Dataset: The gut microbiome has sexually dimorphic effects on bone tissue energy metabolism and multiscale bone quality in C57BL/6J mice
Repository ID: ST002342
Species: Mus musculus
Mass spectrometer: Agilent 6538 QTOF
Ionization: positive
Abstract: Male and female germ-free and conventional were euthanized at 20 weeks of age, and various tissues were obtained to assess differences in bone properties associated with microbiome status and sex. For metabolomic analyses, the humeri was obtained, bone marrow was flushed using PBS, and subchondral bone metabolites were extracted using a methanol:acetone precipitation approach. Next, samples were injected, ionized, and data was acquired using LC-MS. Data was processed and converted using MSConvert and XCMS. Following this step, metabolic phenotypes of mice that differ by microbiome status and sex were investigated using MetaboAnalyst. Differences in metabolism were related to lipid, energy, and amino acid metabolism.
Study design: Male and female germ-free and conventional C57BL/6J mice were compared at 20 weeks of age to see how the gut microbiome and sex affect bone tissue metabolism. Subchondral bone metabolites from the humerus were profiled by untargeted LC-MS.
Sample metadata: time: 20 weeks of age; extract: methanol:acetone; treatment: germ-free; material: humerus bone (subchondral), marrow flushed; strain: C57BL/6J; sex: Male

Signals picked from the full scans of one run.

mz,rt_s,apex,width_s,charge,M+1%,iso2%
566.880,216,1.7e4,30,-,-,-
608.866,216,1.5e4,29,-,-,-
498.891,216,1.1e4,31,-,-,-
744.839,216,7.3e3,25,-,-,-
569.309,217,1.8e5,12,1,27,6
566.325,217,8.3e4,18,2,63,-
574.315,217,2.4e4,15,2,52,-
592.383,217,1.2e4,10,-,-,-
650.399,217,1.1e4,16,2,93,-
637.295,217,9.4e3,11,-,-,-
585.277,218,3.8e4,11,1,26,14
642.415,218,3.2e4,19,2,76,-
365.100,218,2.9e4,10,-,-,-
563.845,218,6.5e3,11,-,-,-
617.357,218,6.0e3,14,-,-,-
586.354,220,1.3e4,15,-,-,-
453.164,220,9.4e3,61,-,-,-
760.812,220,7.2e3,23,-,-,-
495.231,221,2.4e4,16,1,22,-
664.426,221,2.0e4,18,1,34,-
420.882,221,1.1e4,46,-,-,-
628.398,222,1.6e4,19,2,80,-
206.890,224,9.1e3,14,-,-,-
162.145,224,8.9e3,54,-,-,-
208.886,224,6.1e3,11,-,-,-
216.918,225,4.7e4,23,-,-,-
218.915,225,1.6e4,20,-,-,-
410.847,225,8.6e3,11,-,-,-
650.914,225,7.8e3,15,-,-,-
228.155,228,1.7e4,12,-,-,-
589.339,228,1.4e4,18,-,-,-
586.860,228,7.3e3,12,-,-,-
206.170,229,1.1e5,11,1,11,-
588.343,229,5.5e4,16,2,65,-
596.325,229,2.4e4,8,2,60,-
266.068,229,1.5e4,31,-,-,-
664.928,230,1.6e4,18,-,-,-
672.419,230,1.4e4,11,2,68,-
613.337,232,1.0e5,11,1,31,7
250.196,232,9.4e4,12,1,14,-
272.178,232,4.7e4,10,1,16,-
112.895,232,8.6e3,19,-,-,-
629.305,233,4.3e4,11,1,28,15
314.187,233,1.5e4,14,-,-,-
608.377,233,1.0e4,11,-,-,-
420.875,233,9.4e3,15,-,-,-
636.409,233,6.9e3,10,-,-,-
650.417,235,1.1e4,8,-,-,-
658.398,235,8.3e3,14,2,88,-
266.193,235,6.0e3,7,-,-,-
232.891,236,1.5e4,30,-,-,-
162.123,237,1.4e4,117,-,-,-
692.827,239,8.1e3,23,-,-,-
539.262,239,6.7e3,11,-,-,-
610.352,240,3.0e4,15,2,70,-
618.343,240,2.7e4,14,2,61,-
626.324,240,8.1e3,11,2,92,-
621.893,240,5.9e3,7,-,-,-
608.866,241,1.0e4,22,-,-,-
352.890,241,8.3e3,34,-,-,-
136.110,243,8.1e4,95,-,-,-
150.123,243,2.8e4,114,-,-,-
148.110,243,1.6e4,119,-,-,-
694.430,243,1.6e4,15,2,78,-
430.908,243,1.4e4,23,-,-,-
686.443,243,1.2e4,16,2,75,-
624.837,243,9.1e3,19,-,-,-
776.790,243,6.6e3,19,-,-,-
540.878,243,6.2e3,15,-,-,-
632.370,244,1.2e4,15,2,68,-
362.924,244,1.0e4,20,-,-,-
556.856,244,8.1e3,29,-,-,-
702.417,244,7.6e3,10,2,64,-
760.812,244,7.5e3,22,-,-,-
634.865,244,6.7e3,18,-,-,-
708.800,244,6.6e3,22,-,-,-
702.850,244,5.9e3,16,-,-,-
657.363,245,4.9e4,10,1,33,-
169.983,245,2.2e4,11,-,-,-
305.957,245,9.4e3,8,-,-,-
566.880,245,6.8e3,18,-,-,-
673.330,247,5.5e4,11,1,34,15
167.152,247,2.1e4,40,-,-,-
122.141,247,1.5e4,82,-,-,-
488.867,247,7.5e3,52,-,-,-
498.891,247,7.1e3,19,-,-,-
102.127,248,2.2e5,72,1,8,-
680.433,248,1.7e4,8,1,40,-
680.914,248,7.3e3,12,-,-,-
122.095,250,3.9e5,91,-,-,-
120.097,250,3.7e4,31,-,-,-
121.086,250,1.4e4,90,-,-,-
112.046,250,1.3e4,37,-,-,-
107.070,250,6.9e3,46,-,-,-
854.805,250,6.3e3,14,-,-,-
242.922,251,4.1e4,25,-,-,-
648.343,251,1.4e4,12,-,-,-
446.879,251,1.2e4,19,-,-,-
106.948,251,1.1e4,26,-,-,-
378.890,251,9.7e3,8,-,-,-
